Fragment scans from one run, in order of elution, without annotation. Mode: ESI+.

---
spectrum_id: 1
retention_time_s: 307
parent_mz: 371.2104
moz: [371.2110, 369.1947, 107.0531, 133.0710, 145.0722, 93.0378, 157.0761, 147.0923, 135.0542, 155.0612, 311.1846, 109.0349, 171.0918, 109.0719, 117.0417, 141.0451, 169.0790, 309.1680, 135.0887, 86.0632, 131.0586, 121.0335, 199.1273, 121.0730, 147.0539, 151.0486, 137.1064, 173.0718, 91.0203, 341.1672, 203.1229, 142.0504, 171.0552, 323.1913, 95.0523, 163.0553]
i: [1000, 241, 16, 16, 16, 16, 15, 15, 13, 13, 13, 12, 12, 11, 11, 10, 9, 9, 9, 8, 8, 8, 8, 8, 8, 8, 7, 7, 7, 7, 7, 7, 7, 7, 7, 7]

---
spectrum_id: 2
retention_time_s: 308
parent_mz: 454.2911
moz: [390.2906, 454.2918, 391.2936, 319.2495, 178.1122, 374.2944, 392.3017, 385.2273, 152.0437, 191.1197, 439.2630, 236.1456, 145.0763, 290.2472, 271.1935, 193.0998, 253.1787, 159.0926, 157.0757, 320.2104, 219.1545, 325.2038]
i: [1000, 660, 287, 78, 78, 63, 59, 57, 50, 46, 44, 37, 36, 32, 31, 30, 29, 29, 25, 24, 21, 20]

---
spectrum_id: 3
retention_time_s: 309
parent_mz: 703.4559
moz: [385.2271, 341.1990, 386.2309, 383.2115, 342.2020, 384.2154, 343.2135, 387.2342, 339.1834, 325.2033]
i: [1000, 314, 271, 163, 69, 45, 40, 40, 34, 34]

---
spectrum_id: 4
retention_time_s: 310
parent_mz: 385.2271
moz: [383.2116, 385.2267, 325.2030, 323.1868, 324.1913, 107.0551, 326.2053, 119.0564]
i: [1000, 897, 157, 151, 36, 34, 32, 21]

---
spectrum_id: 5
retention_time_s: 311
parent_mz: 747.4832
moz: [383.2115, 384.2150, 385.2204, 386.2264]
i: [1000, 646, 143, 20]

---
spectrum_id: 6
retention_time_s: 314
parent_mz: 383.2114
moz: [383.2115, 323.1871, 341.1986, 325.2020, 324.1900, 133.0742, 145.0746, 342.2023, 107.0551, 119.0570, 159.0925, 93.0372, 105.0385, 135.0897, 147.0914, 121.0727, 343.2137, 171.0933, 161.1093, 157.0772, 91.0209, 131.0573, 95.0535, 143.0603, 81.0351, 95.0160, 109.0702, 326.2105, 357.1637, 187.1263, 123.0881, 135.0528, 163.0873, 339.1555, 123.0515]
i: [1000, 198, 68, 59, 38, 30, 21, 21, 21, 20, 16, 16, 15, 15, 12, 12, 10, 10, 10, 9, 9, 9, 9, 8, 7, 7, 7, 6, 6, 6, 6, 6, 6, 6, 5]

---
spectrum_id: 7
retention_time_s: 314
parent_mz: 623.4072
moz: [323.1872, 324.1905, 540.0042, 325.1955]
i: [1000, 211, 34, 29]

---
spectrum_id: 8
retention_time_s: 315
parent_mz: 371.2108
moz: [371.2108, 369.1957, 119.0558, 145.0752, 105.0381, 121.0732, 151.0485, 131.0586, 109.0690, 189.0718, 163.0869, 301.1662, 135.0885, 133.0756, 107.0556, 164.0831, 171.0931, 361.1936, 95.0523, 157.0782, 311.1511, 91.0209, 121.0357, 159.0927, 265.1010, 123.0877, 144.0681, 148.0934, 181.0815, 147.0927, 81.0333, 163.1249, 197.0783, 241.0580, 93.0357, 109.0338]
i: [1000, 213, 28, 20, 14, 14, 13, 13, 10, 10, 10, 10, 9, 9, 9, 9, 9, 9, 8, 8, 8, 8, 7, 7, 7, 7, 7, 7, 7, 7, 6, 6, 6, 6, 6, 6]

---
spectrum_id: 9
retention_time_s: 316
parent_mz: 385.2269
moz: [385.2269, 383.2112, 325.2031, 342.2019, 323.1867, 341.1983, 326.2060, 133.0739, 107.0545, 324.1899, 119.0553, 105.0393, 121.0722, 343.2066, 159.0930, 93.0368, 145.0760, 135.0898, 147.0904, 109.0702]
i: [1000, 399, 157, 89, 78, 51, 23, 16, 14, 13, 13, 13, 12, 12, 11, 11, 10, 10, 9, 9]

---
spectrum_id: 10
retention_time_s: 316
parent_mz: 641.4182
moz: [323.1873, 341.1989, 325.2026, 324.1905, 327.2187, 342.2030, 326.2063]
i: [1000, 396, 361, 213, 111, 67, 60]

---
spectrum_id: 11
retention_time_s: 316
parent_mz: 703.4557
moz: [385.2271, 383.2116, 386.2305, 384.2151, 323.1874, 341.1985, 387.2349, 325.2025]
i: [1000, 402, 253, 99, 54, 42, 39, 28]

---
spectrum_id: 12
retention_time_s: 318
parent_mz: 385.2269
moz: [385.2271, 383.2112, 325.2030, 323.1868, 326.2071, 107.0550, 133.0740, 121.0722, 95.0529, 147.0908, 119.0564, 159.0924, 145.0757, 93.0378, 105.0387, 324.1913, 109.0710, 135.0907, 81.0348]
i: [1000, 136, 133, 29, 25, 20, 12, 11, 10, 10, 10, 10, 10, 10, 10, 8, 8, 7, 6]

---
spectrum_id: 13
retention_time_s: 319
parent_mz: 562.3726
moz: [562.3721, 104.0759, 132.0747, 178.0862, 105.0790, 133.0765, 401.1934, 252.1278, 461.2153, 86.0620, 107.0547, 359.1815, 559.3287]
i: [1000, 639, 224, 89, 33, 30, 28, 21, 17, 14, 14, 14, 13]

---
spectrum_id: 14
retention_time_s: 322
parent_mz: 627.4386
moz: [325.2034, 326.2068, 323.1881, 322.1947, 322.6967, 327.2134, 324.1911]
i: [1000, 223, 156, 91, 45, 38, 36]

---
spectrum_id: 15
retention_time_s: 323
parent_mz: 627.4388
moz: [325.2032, 326.2066, 323.1878, 327.2175, 324.1908, 322.1948]
i: [1000, 214, 143, 117, 33, 24]

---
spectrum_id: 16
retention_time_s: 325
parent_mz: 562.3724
moz: [562.3724, 104.0760, 132.0747, 105.0793, 133.0776, 86.0623]
i: [1000, 623, 201, 35, 17, 12]

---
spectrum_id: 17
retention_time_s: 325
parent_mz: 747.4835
moz: [385.2273, 383.2112, 386.2303, 384.2152, 387.2364, 325.2028, 447.2011, 323.1884, 442.2214, 441.2182]
i: [1000, 297, 259, 87, 52, 43, 32, 26, 24, 23]

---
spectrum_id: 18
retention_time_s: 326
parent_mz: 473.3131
moz: [322.1948, 331.2002, 322.6964, 331.7019, 323.1978, 332.2035, 321.1871, 324.1927]
i: [1000, 627, 498, 311, 115, 75, 32, 21]

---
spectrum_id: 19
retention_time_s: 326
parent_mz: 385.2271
moz: [385.2270, 383.2115, 325.2033, 323.1876, 326.2061, 324.1913, 119.0564, 133.0747, 121.0719, 107.0545, 105.0395, 327.2198, 159.0921, 147.0910, 145.0768, 93.0364, 95.0533, 157.0761, 359.1805, 131.0587, 171.0938, 135.0900, 81.0342, 173.1097, 84.9268, 109.0730, 341.1684, 342.2040, 143.0587, 151.0872, 161.1091, 91.0214]
i: [1000, 275, 115, 94, 22, 21, 20, 19, 18, 17, 16, 15, 14, 13, 13, 12, 11, 10, 10, 9, 9, 9, 9, 8, 7, 7, 6, 6, 6, 6, 6, 6]

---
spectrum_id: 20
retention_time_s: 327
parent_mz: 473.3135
moz: [322.1948, 331.2000, 322.6965, 331.7021, 470.2866, 323.1987, 321.1867, 332.2028, 471.2903, 321.6887, 324.1924, 330.1945, 323.6990]
i: [1000, 700, 477, 347, 160, 128, 94, 85, 64, 32, 26, 21, 20]

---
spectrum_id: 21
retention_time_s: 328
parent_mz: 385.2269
moz: [385.2271, 383.2115, 325.2034, 323.1879, 326.2068, 324.1898, 107.0545, 105.0394, 159.0937, 119.0576, 133.0741, 93.0371, 145.0759, 359.1797, 147.0912, 341.1678, 95.0524, 135.0892, 327.2166, 121.0733, 143.0600, 81.0350, 109.0720, 157.0775, 161.1092, 131.0598]
i: [1000, 253, 100, 90, 23, 18, 16, 13, 12, 11, 10, 10, 9, 8, 8, 8, 7, 7, 7, 7, 6, 6, 6, 6, 6, 6]

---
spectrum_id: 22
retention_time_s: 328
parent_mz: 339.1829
moz: [339.1830, 105.0389, 81.0353, 133.0734, 119.0553, 107.0563, 294.2684, 185.1109, 322.1923, 337.1686, 157.0756, 93.0383, 109.0341, 135.0882, 108.0605, 121.0744, 173.0713, 159.0943, 144.0635, 147.0950, 171.0951, 145.0753, 180.0744, 129.0417, 151.0866, 173.1094, 295.1510, 309.1672, 117.0397, 67.0178, 169.0758, 145.0377, 175.1233, 139.0832, 187.1294, 159.0585]
i: [1000, 17, 17, 16, 15, 15, 14, 14, 13, 13, 11, 11, 11, 11, 10, 10, 10, 10, 10, 10, 10, 9, 9, 9, 9, 8, 8, 8, 8, 8, 7, 7, 7, 7, 7, 6]

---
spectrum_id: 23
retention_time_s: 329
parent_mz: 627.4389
moz: [325.2030, 326.2062, 323.1875, 327.2159, 324.1914]
i: [1000, 208, 188, 60, 41]

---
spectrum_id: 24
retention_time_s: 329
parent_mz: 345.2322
moz: [343.2143, 93.0372, 121.0723, 147.0913, 145.0754, 133.0735, 119.0568, 107.0549, 159.0928, 157.0772, 135.0902, 95.0538, 105.0394, 173.1111, 161.1089, 109.0704, 131.0572, 345.2313, 211.1293, 282.2654, 183.0948, 149.0710, 143.0598, 197.1118, 267.1953, 81.0353, 227.1617, 169.0779, 187.1264, 175.1274, 147.0551, 171.0941, 155.0621, 201.1427, 199.1287, 185.1121]
i: [1000, 253, 218, 215, 210, 203, 191, 181, 177, 172, 148, 139, 137, 135, 110, 108, 107, 99, 99, 98, 93, 92, 92, 91, 86, 85, 80, 79, 76, 75, 71, 70, 65, 62, 61, 60]

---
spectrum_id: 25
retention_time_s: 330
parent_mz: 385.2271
moz: [385.2271, 325.2036, 383.2122, 323.1866, 326.2071, 119.0573, 133.0752, 107.0553, 121.0725, 359.1806, 341.1670, 159.0924, 324.1914, 145.0755, 109.0701, 93.0365, 171.0955, 135.0890, 105.0388, 327.2128, 377.1922, 147.0914, 343.2106, 95.0532, 131.0589, 161.1089, 81.0346, 187.1285, 369.2330, 357.1937, 165.0668, 97.0332, 91.0210, 137.0701, 157.0774, 123.0878]
i: [1000, 280, 203, 59, 59, 19, 18, 17, 16, 16, 15, 14, 14, 14, 13, 13, 13, 12, 12, 11, 10, 10, 9, 9, 9, 9, 9, 9, 9, 8, 7, 6, 6, 6, 6, 6]

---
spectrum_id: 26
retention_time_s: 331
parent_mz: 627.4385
moz: [325.2032, 326.2065, 323.1874, 327.2115, 324.1904, 322.1948]
i: [1000, 227, 111, 30, 27, 24]

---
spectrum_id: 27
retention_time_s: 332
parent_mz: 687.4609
moz: [385.2273, 386.2305, 383.2110, 325.2030, 405.1879, 387.2360, 387.1773, 384.2147, 323.1874, 326.2062]
i: [1000, 257, 142, 90, 52, 43, 40, 36, 29, 21]

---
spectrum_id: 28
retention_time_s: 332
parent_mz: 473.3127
moz: [322.1947, 322.6966, 331.2006, 321.1865, 331.7018, 323.1989, 321.6883, 359.1803, 313.1891, 330.1915, 341.1695, 332.2032, 377.1920, 313.6906, 330.6932, 323.6993, 314.1966, 324.1931, 189.0830, 198.0893, 360.1842]
i: [1000, 471, 331, 260, 162, 120, 118, 74, 57, 51, 47, 44, 33, 27, 26, 26, 24, 24, 22, 22, 20]

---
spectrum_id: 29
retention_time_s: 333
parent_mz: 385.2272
moz: [385.2271, 383.2114, 325.2029, 323.1868, 326.2067, 359.1799, 324.1917, 105.0391, 341.1681, 159.0923, 145.0768, 119.0574, 133.0742, 131.0574, 121.0730, 135.0904, 93.0366, 107.0545, 327.2167, 147.0921, 95.0526, 175.0880, 377.1938, 161.1081, 157.0759, 360.1859, 171.0928, 185.1132, 109.0707, 123.0890, 187.1282, 84.9258, 135.0533, 199.1265, 169.0796, 163.0905]
i: [1000, 323, 252, 155, 52, 51, 38, 36, 35, 30, 25, 25, 24, 23, 21, 21, 20, 19, 18, 18, 18, 17, 17, 16, 15, 15, 15, 15, 15, 13, 12, 12, 12, 11, 11, 11]

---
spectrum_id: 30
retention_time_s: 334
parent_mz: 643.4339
moz: [341.1989, 325.2032, 342.2020, 326.2067, 343.2137, 339.1833, 322.1947, 322.6962, 323.1885, 327.2154, 344.2173, 331.1998, 340.1862]
i: [1000, 930, 230, 209, 179, 128, 77, 43, 42, 41, 31, 30, 29]

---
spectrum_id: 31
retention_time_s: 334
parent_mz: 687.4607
moz: [385.2270, 383.2114, 325.2031, 387.1771, 405.1882, 384.2152, 386.2309, 323.1874, 387.2413, 326.2062, 406.1923, 388.1810, 359.1828, 324.1922, 382.2005, 322.1953, 327.2144]
i: [1000, 994, 340, 311, 305, 250, 245, 127, 96, 82, 71, 52, 41, 32, 24, 24, 21]

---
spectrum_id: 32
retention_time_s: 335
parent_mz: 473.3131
moz: [322.1947, 322.6965, 331.2002, 323.1979, 331.7021, 359.1807, 321.1871, 332.2034, 341.1695, 313.1893, 324.1927, 323.6989]
i: [1000, 501, 220, 120, 112, 39, 34, 31, 23, 23, 22, 20]

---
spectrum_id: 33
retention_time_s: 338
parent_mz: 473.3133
moz: [322.1947, 322.6965, 331.2003, 323.1976, 331.7021, 321.1869, 301.1878, 321.6889, 359.1809, 324.1923]
i: [1000, 504, 162, 118, 83, 76, 38, 33, 24, 23]

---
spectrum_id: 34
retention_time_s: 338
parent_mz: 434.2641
moz: [434.2647, 370.2626, 234.1290, 166.0604, 371.2664, 431.2343, 432.2316, 302.1962, 235.1338, 419.2438, 130.0016, 399.2051, 86.0265, 303.2017, 152.0447, 420.2398, 142.0968, 341.1740, 149.0709, 167.0662, 432.3069, 371.2036, 359.1818, 373.2252, 161.0718, 132.0726, 395.1586, 389.2933, 123.0515, 135.0530, 119.0564, 159.0916, 95.0517, 124.0076, 171.0983, 145.0731]
i: [1000, 402, 212, 152, 130, 78, 77, 56, 46, 44, 43, 36, 31, 31, 30, 24, 23, 23, 22, 22, 21, 19, 18, 18, 18, 17, 16, 16, 16, 16, 16, 14, 14, 14, 14, 13]

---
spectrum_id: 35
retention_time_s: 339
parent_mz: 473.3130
moz: [322.1947, 322.6964, 331.2003, 323.1978, 321.1868, 331.7017, 321.6889, 359.1807, 324.1936, 301.1880, 323.6985]
i: [1000, 476, 148, 113, 101, 70, 47, 30, 25, 23, 20]

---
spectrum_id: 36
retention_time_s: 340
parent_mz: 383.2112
moz: [383.2111, 323.1866, 325.2021, 321.1722, 107.0546, 159.0924, 145.0754, 359.1803, 324.1889, 105.0396, 119.0589, 326.2066, 135.0905, 109.0710, 341.1984, 161.1082, 121.0722, 131.0560, 119.9888, 381.1955, 173.1089, 341.1709, 197.1123, 187.1265, 322.1786, 179.1227, 137.0701, 175.0906, 133.0750, 123.0516, 322.6993, 157.0786, 147.0920, 95.0535, 214.0810, 151.0868]
i: [1000, 425, 394, 258, 88, 74, 64, 64, 63, 55, 52, 52, 48, 48, 47, 47, 43, 43, 40, 39, 39, 35, 30, 30, 28, 27, 26, 26, 26, 25, 24, 23, 22, 22, 22, 20]

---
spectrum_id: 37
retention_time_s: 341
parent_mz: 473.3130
moz: [322.1947, 322.6966, 331.2002, 323.1980, 331.7021, 321.1868, 359.1809, 321.6889, 324.1926]
i: [1000, 492, 139, 115, 69, 69, 31, 29, 23]

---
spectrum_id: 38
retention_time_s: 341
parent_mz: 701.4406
moz: [399.2074, 400.2110, 325.2033, 326.2070, 401.2137]
i: [1000, 254, 190, 46, 41]

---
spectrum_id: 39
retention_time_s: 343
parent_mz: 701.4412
moz: [399.2071, 400.2108, 325.2031, 401.2151, 326.2067, 385.2271]
i: [1000, 250, 233, 58, 53, 22]

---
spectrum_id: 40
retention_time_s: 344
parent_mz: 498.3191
moz: [498.3189, 438.2958, 434.3183, 374.2949, 439.2986, 435.3209, 375.2977, 152.0439, 440.2971, 418.3231, 277.1993, 363.2785, 358.2995, 322.1952, 483.2938, 334.2730, 376.3053, 423.2723, 436.3243, 166.0612, 124.0088]
i: [1000, 908, 553, 424, 241, 168, 114, 86, 68, 67, 48, 47, 43, 36, 30, 28, 26, 24, 23, 21, 19]

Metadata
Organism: Sarcophyton glaucum
MS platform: maXis
Preparation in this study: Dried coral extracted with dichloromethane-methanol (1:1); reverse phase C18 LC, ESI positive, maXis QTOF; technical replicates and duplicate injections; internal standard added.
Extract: dichloromethane-methanol (1:1)
Latitude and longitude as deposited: 7.27 N, 134.53 E
Method: C18 reverse phase, ESI positive, maXis
Setting: Short Drop-Off
Material: soft coral crude extract
Strain: S. glaucum clade F
Study: Sarcophyton coral samples from Palau
MassIVE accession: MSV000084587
